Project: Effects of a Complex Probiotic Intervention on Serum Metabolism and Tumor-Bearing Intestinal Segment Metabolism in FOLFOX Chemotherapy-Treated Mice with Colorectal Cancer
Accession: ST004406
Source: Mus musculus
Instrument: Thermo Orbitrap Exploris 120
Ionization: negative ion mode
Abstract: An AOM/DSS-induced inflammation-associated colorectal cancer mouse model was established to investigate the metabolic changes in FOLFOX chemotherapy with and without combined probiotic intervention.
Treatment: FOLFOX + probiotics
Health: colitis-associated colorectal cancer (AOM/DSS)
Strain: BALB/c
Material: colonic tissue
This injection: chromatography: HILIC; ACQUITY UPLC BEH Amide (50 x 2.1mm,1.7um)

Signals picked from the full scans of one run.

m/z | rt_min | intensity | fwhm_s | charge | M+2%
97.040 | 0.96 | 3.6e5 | 23 | - | -
212.040 | 0.96 | 3.0e5 | 11 | - | -
451.009 | 0.96 | 1.7e5 | 8 | - | -
764.556 | 0.96 | 1.5e5 | 9 | - | -
113.024 | 0.97 | 1.7e6 | 9 | 1 | -
131.034 | 0.97 | 1.2e6 | 11 | - | -
201.025 | 0.97 | 1.1e6 | 19 | 1 | 16
202.071 | 0.97 | 9.4e5 | 5 | - | -
101.024 | 0.97 | 9.1e5 | 23 | - | -
162.939 | 0.97 | 4.7e5 | 9 | - | -
255.011 | 0.97 | 4.4e5 | 11 | - | -
143.991 | 0.97 | 3.9e5 | 14 | - | -
761.578 | 0.97 | 2.8e5 | 21 | - | -
376.087 | 0.97 | 2.3e5 | 4 | - | -
183.986 | 0.97 | 2.0e5 | 11 | - | -
194.990 | 0.97 | 1.9e5 | 14 | - | -
262.092 | 0.97 | 1.9e5 | 5 | - | -
307.083 | 0.97 | 1.7e5 | 7 | - | -
201.996 | 0.97 | 1.5e5 | 11 | - | -
156.990 | 0.98 | 1.5e6 | 18 | - | -
413.055 | 0.98 | 4.5e5 | 12 | - | -
181.011 | 0.98 | 4.4e5 | 15 | - | -
159.029 | 0.98 | 3.7e5 | 11 | - | -
196.985 | 0.98 | 3.1e5 | 15 | - | -
265.066 | 0.98 | 2.2e5 | 5 | - | -
199.959 | 0.98 | 1.9e5 | 9 | - | -
235.973 | 0.98 | 1.8e5 | 15 | - | -
211.021 | 0.98 | 1.5e5 | 12 | - | -
146.965 | 0.99 | 1.3e6 | 11 | - | -
217.002 | 0.99 | 1.0e6 | 15 | - | -
366.132 | 0.99 | 2.0e5 | 9 | - | -
225.076 | 1.00 | 6.7e5 | 5 | - | -
428.118 | 1.02 | 1.7e5 | 3 | - | -
119.034 | 1.02 | 1.5e5 | 9 | - | -
209.066 | 1.03 | 1.4e6 | 5 | 1 | -
123.901 | 1.03 | 2.5e5 | 29 | - | -
132.946 | 1.03 | 1.9e5 | 3 | - | -
118.969 | 1.03 | 1.9e5 | 3 | - | -
94.925 | 1.04 | 1.5e6 | 2 | - | -
135.920 | 1.04 | 6.3e5 | 5 | - | -
303.137 | 1.04 | 6.2e5 | 7 | 1 | -
121.943 | 1.04 | 5.7e5 | 4 | - | -
116.972 | 1.04 | 5.1e5 | 4 | - | -
209.948 | 1.04 | 5.0e5 | 4 | - | -
311.221 | 1.04 | 4.6e5 | 8 | - | -
238.048 | 1.04 | 3.7e5 | 5 | - | -
137.917 | 1.04 | 2.3e5 | 4 | - | -
236.092 | 1.05 | 1.3e6 | 5 | 1 | -
227.010 | 1.05 | 9.2e5 | 5 | - | -
321.093 | 1.05 | 5.8e5 | 5 | - | -
822.563 | 1.05 | 4.8e5 | 6 | - | -
134.047 | 1.05 | 4.0e5 | 5 | - | -
409.090 | 1.05 | 3.5e5 | 5 | - | -
132.900 | 1.05 | 3.5e5 | 6 | - | -
245.006 | 1.05 | 3.0e5 | 5 | - | -
357.996 | 1.05 | 2.9e5 | 4 | - | -
373.970 | 1.05 | 2.7e5 | 3 | - | -
182.929 | 1.05 | 2.6e5 | 6 | - | -
339.113 | 1.05 | 2.2e5 | 5 | - | -
96.969 | 1.05 | 2.0e5 | 11 | - | -
317.017 | 1.05 | 1.9e5 | 3 | - | -
171.888 | 1.05 | 1.8e5 | 3 | - | -
180.016 | 1.05 | 1.5e5 | 13 | - | -
792.528 | 1.06 | 1.6e6 | 7 | 1 | -
794.544 | 1.06 | 1.5e6 | 11 | 1 | 44
844.559 | 1.06 | 1.1e6 | 7 | 1 | 41
820.560 | 1.06 | 1.0e6 | 7 | - | -
842.543 | 1.06 | 3.9e5 | 7 | - | -
427.260 | 1.06 | 3.4e5 | 5 | - | -
840.528 | 1.06 | 2.8e5 | 10 | - | -
314.063 | 1.06 | 2.7e5 | 6 | - | -
296.101 | 1.06 | 2.1e5 | 4 | - | -
387.193 | 1.06 | 2.0e5 | 4 | - | -
155.910 | 1.06 | 1.9e5 | 14 | - | -
737.534 | 1.07 | 4.7e5 | 5 | 1 | 31
768.528 | 1.07 | 4.1e5 | 7 | 1 | 37
144.869 | 1.07 | 2.7e5 | 5 | - | -
465.097 | 1.07 | 2.3e5 | 11 | - | -
324.199 | 1.07 | 1.7e5 | 9 | - | -
433.071 | 1.07 | 1.6e5 | 3 | - | -
774.540 | 1.07 | 1.5e5 | 5 | - | -
328.077 | 1.08 | 4.8e5 | 7 | - | -
303.081 | 1.08 | 2.3e5 | 4 | - | -
238.059 | 1.08 | 1.8e5 | 4 | - | -
800.534 | 1.08 | 1.5e5 | 7 | - | -
200.056 | 1.09 | 1.4e6 | 10 | 1 | -
281.014 | 1.09 | 7.0e5 | 10 | - | -
152.035 | 1.09 | 3.3e5 | 11 | - | -
523.107 | 1.09 | 2.9e5 | 5 | - | -
244.058 | 1.09 | 2.8e5 | 9 | - | -
435.088 | 1.09 | 1.6e5 | 3 | - | -
401.099 | 1.09 | 1.6e5 | 5 | - | -
785.001 | 1.10 | 3.1e5 | 8 | - | -
784.334 | 1.10 | 2.9e5 | 13 | - | -
1055.008 | 1.10 | 2.7e5 | 9 | - | -
802.003 | 1.10 | 2.6e5 | 13 | - | -
872.672 | 1.10 | 2.4e5 | 9 | - | -
927.673 | 1.10 | 2.2e5 | 4 | - | -
834.009 | 1.10 | 2.2e5 | 7 | - | -
731.997 | 1.10 | 2.0e5 | 4 | - | -
328.482 | 1.10 | 1.8e5 | 7 | - | -
623.995 | 1.10 | 1.8e5 | 5 | - | -
517.988 | 1.10 | 1.6e5 | 5 | - | -
97.965 | 1.10 | 1.6e5 | 7 | - | -
597.491 | 1.10 | 1.6e5 | 3 | - | -
918.505 | 1.10 | 1.5e5 | 3 | - | -
193.978 | 1.12 | 4.6e5 | 7 | - | -
72.943 | 1.12 | 4.4e5 | 15 | - | -
839.999 | 1.12 | 4.3e5 | 7 | 1 | -
694.665 | 1.12 | 4.0e5 | 13 | - | -
695.996 | 1.12 | 3.9e5 | 5 | - | -
693.999 | 1.12 | 3.8e5 | 6 | - | -
979.345 | 1.12 | 3.6e5 | 5 | - | -
110.024 | 1.12 | 3.6e5 | 9 | - | -
197.972 | 1.12 | 3.5e5 | 8 | - | -
783.002 | 1.12 | 3.0e5 | 7 | - | -
1049.017 | 1.12 | 2.7e5 | 5 | - | -
284.087 | 1.12 | 2.7e5 | 8 | - | -
144.969 | 1.12 | 2.4e5 | 14 | - | -
874.670 | 1.12 | 2.3e5 | 11 | - | -
464.984 | 1.12 | 1.9e5 | 5 | - | -
801.337 | 1.12 | 1.8e5 | 13 | - | -
786.998 | 1.12 | 1.6e5 | 6 | - | -
929.007 | 1.12 | 1.5e5 | 3 | - | -
330.479 | 1.12 | 1.5e5 | 5 | - | -
281.003 | 1.12 | 1.5e5 | 6 | - | -
354.984 | 1.12 | 1.4e5 | 7 | - | -
834.676 | 1.12 | 1.4e5 | 14 | 3 | -
140.975 | 1.13 | 7.0e5 | 9 | - | -
1050.015 | 1.13 | 6.3e5 | 8 | 1 | 107
70.946 | 1.13 | 5.8e5 | 15 | - | -
195.975 | 1.13 | 5.7e5 | 9 | - | -
838.669 | 1.13 | 3.9e5 | 13 | 3 | -
320.064 | 1.13 | 3.7e5 | 9 | - | -
87.972 | 1.13 | 3.5e5 | 8 | - | -
874.004 | 1.13 | 3.2e5 | 14 | - | -
279.005 | 1.13 | 2.8e5 | 9 | - | -
89.969 | 1.13 | 2.5e5 | 9 | - | -
462.988 | 1.13 | 2.5e5 | 7 | - | -
730.001 | 1.13 | 2.2e5 | 11 | - | -
515.990 | 1.13 | 2.2e5 | 5 | - | -
945.342 | 1.13 | 2.1e5 | 6 | - | -
1103.017 | 1.13 | 1.8e5 | 5 | - | -
621.996 | 1.13 | 1.7e5 | 7 | - | -
660.659 | 1.13 | 1.5e5 | 3 | - | -
836.672 | 1.14 | 5.1e5 | 7 | 3 | -
409.984 | 1.14 | 2.3e5 | 6 | - | -
356.981 | 1.14 | 2.0e5 | 13 | - | -
677.663 | 1.14 | 1.8e5 | 6 | - | -
642.329 | 1.14 | 1.7e5 | 6 | - | -
498.323 | 1.14 | 1.7e5 | 4 | - | -
1051.348 | 1.15 | 4.6e5 | 4 | - | -
695.329 | 1.15 | 4.6e5 | 13 | - | -
1054.010 | 1.15 | 3.9e5 | 7 | - | -
981.341 | 1.15 | 3.8e5 | 9 | - | -
693.333 | 1.15 | 3.3e5 | 6 | - | -
696.662 | 1.15 | 3.1e5 | 9 | - | -
871.343 | 1.15 | 2.3e5 | 7 | - | -
697.327 | 1.15 | 2.2e5 | 11 | - | -
658.663 | 1.15 | 2.2e5 | 5 | - | -
840.667 | 1.15 | 2.0e5 | 13 | - | -
783.669 | 1.15 | 1.9e5 | 13 | 3 | -
944.760 | 1.15 | 1.9e5 | 5 | - | -
785.666 | 1.15 | 1.7e5 | 5 | 3 | -
640.994 | 1.15 | 1.7e5 | 5 | - | -
803.334 | 1.15 | 1.5e5 | 4 | - | -
1055.344 | 1.15 | 1.5e5 | 9 | - | -
1056.008 | 1.15 | 1.5e5 | 7 | - | -
1051.512 | 1.15 | 1.4e5 | 5 | - | -
836.006 | 1.16 | 7.0e5 | 13 | - | -
837.337 | 1.16 | 5.2e5 | 6 | - | -
873.339 | 1.16 | 4.1e5 | 11 | - | -
980.677 | 1.16 | 3.8e5 | 13 | - | -
980.010 | 1.16 | 3.6e5 | 13 | - | -
875.336 | 1.16 | 2.0e5 | 11 | - | -
498.988 | 1.16 | 1.8e5 | 13 | - | -
1106.515 | 1.16 | 1.7e5 | 11 | - | -
946.674 | 1.16 | 1.7e5 | 7 | - | -
925.677 | 1.16 | 1.7e5 | 11 | - | -
155.865 | 1.16 | 1.4e5 | 9 | - | -
943.509 | 1.17 | 3.6e5 | 11 | - | -
1017.343 | 1.17 | 3.2e5 | 9 | - | -
978.680 | 1.17 | 3.0e5 | 7 | - | -
835.340 | 1.17 | 2.6e5 | 10 | - | -
1034.346 | 1.17 | 2.1e5 | 12 | - | -
1079.517 | 1.17 | 2.0e5 | 3 | - | -
278.914 | 1.17 | 1.9e5 | 5 | - | -
1158.023 | 1.17 | 1.9e5 | 7 | - | -
1054.678 | 1.17 | 1.9e5 | 13 | - | -
1104.522 | 1.17 | 1.7e5 | 11 | - | -
1013.353 | 1.17 | 1.7e5 | 7 | - | -
927.010 | 1.17 | 1.6e5 | 7 | - | -
357.996 | 1.17 | 1.5e5 | 4 | - | -
369.059 | 1.18 | 1.2e6 | 3 | - | -
367.044 | 1.18 | 8.9e5 | 5 | - | -
303.137 | 1.18 | 4.7e5 | 7 | - | -
1033.681 | 1.18 | 2.8e5 | 11 | - | -
1048.021 | 1.18 | 2.4e5 | 9 | - | -
153.868 | 1.18 | 2.1e5 | 42 | - | -
126.987 | 1.18 | 2.0e5 | 11 | - | -
209.998 | 1.18 | 1.9e5 | 3 | - | -
977.349 | 1.18 | 1.8e5 | 5 | - | -
697.994 | 1.18 | 1.6e5 | 13 | - | -
891.509 | 1.18 | 1.6e5 | 5 | - | -
1012.018 | 1.18 | 1.5e5 | 5 | - | -
71.014 | 1.19 | 1.6e6 | 4 | - | -
1050.683 | 1.19 | 5.0e5 | 13 | 1 | -
154.036 | 1.19 | 4.6e5 | 8 | - | -
1033.016 | 1.19 | 3.1e5 | 5 | - | -
229.008 | 1.19 | 2.6e5 | 13 | - | -
244.022 | 1.19 | 2.5e5 | 9 | - | -
266.921 | 1.19 | 2.4e5 | 5 | - | -
245.077 | 1.19 | 2.3e5 | 4 | - | -
237.095 | 1.19 | 1.9e5 | 5 | - | -
839.503 | 1.19 | 1.9e5 | 9 | - | -
1052.513 | 1.19 | 1.8e5 | 10 | - | -
948.005 | 1.19 | 1.7e5 | 13 | - | -
1031.020 | 1.19 | 1.6e5 | 6 | - | -
134.047 | 1.19 | 1.6e5 | 7 | - | -
240.019 | 1.20 | 1.1e6 | 7 | - | -
172.004 | 1.20 | 8.9e5 | 7 | - | -
279.011 | 1.20 | 6.6e5 | 12 | - | -
199.037 | 1.20 | 5.1e5 | 7 | - | -
83.013 | 1.20 | 5.0e5 | 14 | - | -
379.099 | 1.20 | 4.1e5 | 3 | - | -
277.013 | 1.20 | 3.4e5 | 6 | - | -
340.079 | 1.20 | 3.3e5 | 7 | - | -
1049.351 | 1.20 | 3.0e5 | 12 | - | -
329.232 | 1.20 | 2.8e5 | 6 | - | -
201.034 | 1.20 | 2.6e5 | 7 | - | -
192.022 | 1.20 | 2.2e5 | 17 | - | -
303.011 | 1.20 | 1.9e5 | 12 | - | -
121.971 | 1.20 | 1.6e5 | 5 | - | -
1076.021 | 1.20 | 1.5e5 | 6 | - | -
297.073 | 1.20 | 1.5e5 | 17 | - | -
876.004 | 1.20 | 1.4e5 | 7 | - | -
223.996 | 1.21 | 1.1e6 | 7 | - | -
225.993 | 1.21 | 4.4e5 | 7 | - | -
192.989 | 1.21 | 3.6e5 | 5 | - | -
172.024 | 1.21 | 3.2e5 | 7 | - | -
387.192 | 1.21 | 2.3e5 | 8 | - | -
268.918 | 1.21 | 2.0e5 | 5 | - | -
1017.774 | 1.21 | 1.9e5 | 5 | 2 | -
148.028 | 1.21 | 1.8e5 | 5 | - | -
365.208 | 1.21 | 1.7e5 | 8 | - | -
92.025 | 1.23 | 1.3e6 | 6 | - | -
208.001 | 1.23 | 5.7e5 | 7 | - | -
228.977 | 1.23 | 3.8e5 | 12 | - | -
1105.019 | 1.23 | 3.6e5 | 7 | - | -
199.001 | 1.23 | 3.4e5 | 11 | - | -
1048.687 | 1.23 | 3.2e5 | 12 | - | -
174.001 | 1.23 | 3.1e5 | 7 | - | -
245.092 | 1.23 | 2.7e5 | 13 | - | -
196.001 | 1.23 | 2.6e5 | 9 | - | -
1078.517 | 1.23 | 2.3e5 | 11 | - | -
293.051 | 1.23 | 2.0e5 | 18 | - | -
926.344 | 1.23 | 1.9e5 | 13 | - | -
1012.262 | 1.23 | 1.6e5 | 9 | - | -
320.869 | 1.23 | 1.5e5 | 4 | - | -
236.104 | 1.23 | 1.5e5 | 7 | - | -
839.333 | 1.24 | 3.5e5 | 13 | - | -
390.212 | 1.24 | 3.2e5 | 5 | - | -
329.151 | 1.24 | 3.1e5 | 7 | - | -
198.017 | 1.24 | 2.7e5 | 27 | - | -
1064.264 | 1.24 | 2.4e5 | 5 | - | -
982.676 | 1.24 | 2.1e5 | 13 | - | -
182.003 | 1.24 | 2.1e5 | 9 | - | -
1091.268 | 1.24 | 2.0e5 | 3 | - | -
162.842 | 1.24 | 1.6e5 | 15 | - | -
164.035 | 1.24 | 1.5e5 | 36 | - | -
943.010 | 1.25 | 5.0e5 | 5 | - | -
1053.344 | 1.25 | 4.1e5 | 5 | - | -
282.085 | 1.25 | 4.0e5 | 3 | - | -
1014.681 | 1.25 | 3.7e5 | 5 | - | -
982.008 | 1.25 | 2.8e5 | 12 | - | -
1014.015 | 1.25 | 2.8e5 | 10 | - | -
257.077 | 1.25 | 2.1e5 | 11 | - | -
498.322 | 1.25 | 2.1e5 | 4 | - | -
944.678 | 1.25 | 2.0e5 | 13 | - | -
211.000 | 1.25 | 1.9e5 | 29 | - | -
945.508 | 1.26 | 4.2e5 | 5 | 2 | -
1015.347 | 1.26 | 3.1e5 | 12 | - | -
1016.677 | 1.26 | 3.0e5 | 13 | - | -
947.005 | 1.26 | 2.4e5 | 14 | - | -
978.015 | 1.26 | 2.3e5 | 13 | - | -
1018.009 | 1.26 | 2.3e5 | 13 | - | -
872.007 | 1.26 | 2.2e5 | 5 | - | -
157.027 | 1.26 | 2.1e5 | 3 | - | -
315.208 | 1.26 | 1.8e5 | 7 | - | -
1017.276 | 1.26 | 1.6e5 | 7 | - | -
1105.519 | 1.26 | 1.5e5 | 4 | - | -
943.349 | 1.26 | 1.4e5 | 4 | - | -
944.009 | 1.27 | 5.4e5 | 13 | 1 | 87
1052.678 | 1.27 | 3.3e5 | 13 | - | -
837.503 | 1.27 | 3.1e5 | 11 | - | -
1016.012 | 1.27 | 3.0e5 | 13 | - | -
838.503 | 1.27 | 2.8e5 | 12 | - | -
942.013 | 1.27 | 2.4e5 | 14 | 2 | -
1032.348 | 1.27 | 2.1e5 | 7 | - | -
835.508 | 1.27 | 2.1e5 | 10 | - | -
1035.014 | 1.27 | 2.1e5 | 5 | - | -
317.224 | 1.27 | 2.1e5 | 11 | - | -
785.666 | 1.27 | 1.9e5 | 4 | - | -
927.674 | 1.27 | 1.9e5 | 5 | - | -
1103.522 | 1.27 | 1.8e5 | 9 | 2 | -
1080.014 | 1.27 | 1.8e5 | 12 | 2 | -
1076.521 | 1.27 | 1.5e5 | 3 | - | -
836.505 | 1.28 | 2.8e5 | 4 | - | -
1011.262 | 1.28 | 2.4e5 | 9 | - | -
1077.518 | 1.28 | 1.9e5 | 3 | - | -
1012.760 | 1.28 | 1.8e5 | 3 | - | -
167.016 | 1.29 | 4.7e5 | 7 | - | -
223.976 | 1.29 | 4.0e5 | 5 | - | -
197.092 | 1.29 | 2.0e5 | 5 | - | -
497.657 | 1.29 | 2.0e5 | 4 | - | -
131.071 | 1.30 | 5.1e5 | 3 | - | -
153.997 | 1.30 | 4.4e5 | 3 | - | -
339.208 | 1.30 | 2.4e5 | 17 | - | -
106.980 | 1.30 | 1.8e5 | 5 | - | -
311.023 | 1.31 | 1.6e6 | 2 | - | -
103.003 | 1.31 | 1.3e6 | 12 | - | -
369.226 | 1.31 | 1.3e6 | 11 | 1 | -
405.203 | 1.31 | 1.1e6 | 12 | 1 | 40
311.221 | 1.31 | 1.1e6 | 4 | 1 | -
321.093 | 1.31 | 1.1e6 | 3 | - | -
353.232 | 1.31 | 1.1e6 | 7 | 1 | -
75.008 | 1.31 | 7.4e5 | 13 | - | -
267.072 | 1.31 | 6.8e5 | 3 | - | -
481.159 | 1.31 | 6.8e5 | 2 | - | -
391.205 | 1.31 | 6.1e5 | 5 | - | -
366.012 | 1.31 | 5.1e5 | 5 | - | -
163.840 | 1.31 | 5.0e5 | 7 | - | -
128.035 | 1.31 | 4.9e5 | 11 | - | -
211.108 | 1.31 | 4.3e5 | 19 | - | -
840.529 | 1.31 | 4.1e5 | 5 | - | -
130.889 | 1.31 | 3.9e5 | 5 | - | -
476.277 | 1.31 | 3.8e5 | 18 | - | -
128.892 | 1.31 | 3.6e5 | 11 | - | -
248.092 | 1.31 | 3.0e5 | 5 | - | -
155.910 | 1.31 | 2.8e5 | 13 | - | -
469.224 | 1.31 | 2.6e5 | 3 | - | -
138.970 | 1.31 | 2.2e5 | 20 | - | -
157.908 | 1.31 | 2.2e5 | 12 | - | -
164.839 | 1.31 | 2.1e5 | 10 | - | -
215.032 | 1.31 | 2.0e5 | 18 | - | -
292.069 | 1.31 | 1.9e5 | 5 | - | -
252.074 | 1.31 | 1.5e5 | 3 | - | -
792.529 | 1.33 | 1.7e6 | 7 | 1 | -
816.529 | 1.33 | 1.7e6 | 7 | 1 | 58
794.543 | 1.33 | 1.5e6 | 6 | 1 | 39
147.029 | 1.33 | 1.0e6 | 44 | - | -
189.003 | 1.33 | 1.0e6 | 8 | - | -
820.559 | 1.33 | 9.2e5 | 8 | 1 | 56
135.894 | 1.33 | 7.3e5 | 13 | - | -
304.895 | 1.33 | 7.1e5 | 7 | - | -
96.922 | 1.33 | 6.4e5 | 7 | - | -
302.898 | 1.33 | 6.4e5 | 7 | - | -
324.038 | 1.33 | 5.9e5 | 5 | - | -
286.924 | 1.33 | 5.7e5 | 7 | - | -
845.563 | 1.33 | 5.7e5 | 9 | - | -
140.986 | 1.33 | 5.1e5 | 13 | - | -
112.895 | 1.33 | 4.9e5 | 4 | - | -
315.001 | 1.33 | 4.7e5 | 7 | - | -
746.511 | 1.33 | 4.2e5 | 10 | 1 | -
367.044 | 1.33 | 4.0e5 | 5 | - | -
300.073 | 1.33 | 4.0e5 | 14 | - | -
295.111 | 1.33 | 3.5e5 | 3 | - | -
768.529 | 1.33 | 3.5e5 | 8 | - | -
748.525 | 1.33 | 3.2e5 | 11 | 1 | -
552.271 | 1.33 | 3.1e5 | 6 | - | -
842.543 | 1.33 | 3.0e5 | 9 | - | -
146.866 | 1.33 | 3.0e5 | 7 | - | -
322.068 | 1.33 | 2.6e5 | 3 | - | -
306.892 | 1.33 | 2.6e5 | 5 | - | -
276.027 | 1.33 | 2.6e5 | 12 | - | -
750.541 | 1.33 | 2.4e5 | 8 | - | -
137.891 | 1.33 | 2.4e5 | 17 | - | -
218.081 | 1.33 | 2.4e5 | 3 | - | -
290.918 | 1.33 | 2.3e5 | 5 | - | -
240.063 | 1.33 | 2.2e5 | 4 | - | -
257.067 | 1.33 | 2.2e5 | 13 | - | -
226.026 | 1.33 | 2.0e5 | 8 | - | -
193.024 | 1.33 | 1.9e5 | 28 | - | -
292.012 | 1.33 | 1.9e5 | 5 | - | -
766.512 | 1.33 | 1.8e5 | 9 | - | -
885.546 | 1.33 | 1.8e5 | 7 | - | -
148.863 | 1.33 | 1.5e5 | 3 | - | -
310.000 | 1.33 | 1.5e5 | 5 | - | -
135.970 | 1.34 | 6.3e5 | 20 | - | -
528.271 | 1.34 | 6.1e5 | 7 | 1 | -
288.921 | 1.34 | 5.7e5 | 7 | - | -
722.510 | 1.34 | 4.9e5 | 13 | - | -
183.015 | 1.34 | 4.6e5 | 16 | - | -
156.004 | 1.34 | 4.0e5 | 32 | - | -
266.921 | 1.34 | 3.8e5 | 6 | - | -
416.227 | 1.34 | 3.3e5 | 4 | - | -
432.222 | 1.34 | 2.9e5 | 7 | - | -
479.276 | 1.34 | 2.8e5 | 14 | - | -
320.869 | 1.34 | 2.7e5 | 4 | - | -
250.947 | 1.34 | 2.5e5 | 8 | - | -
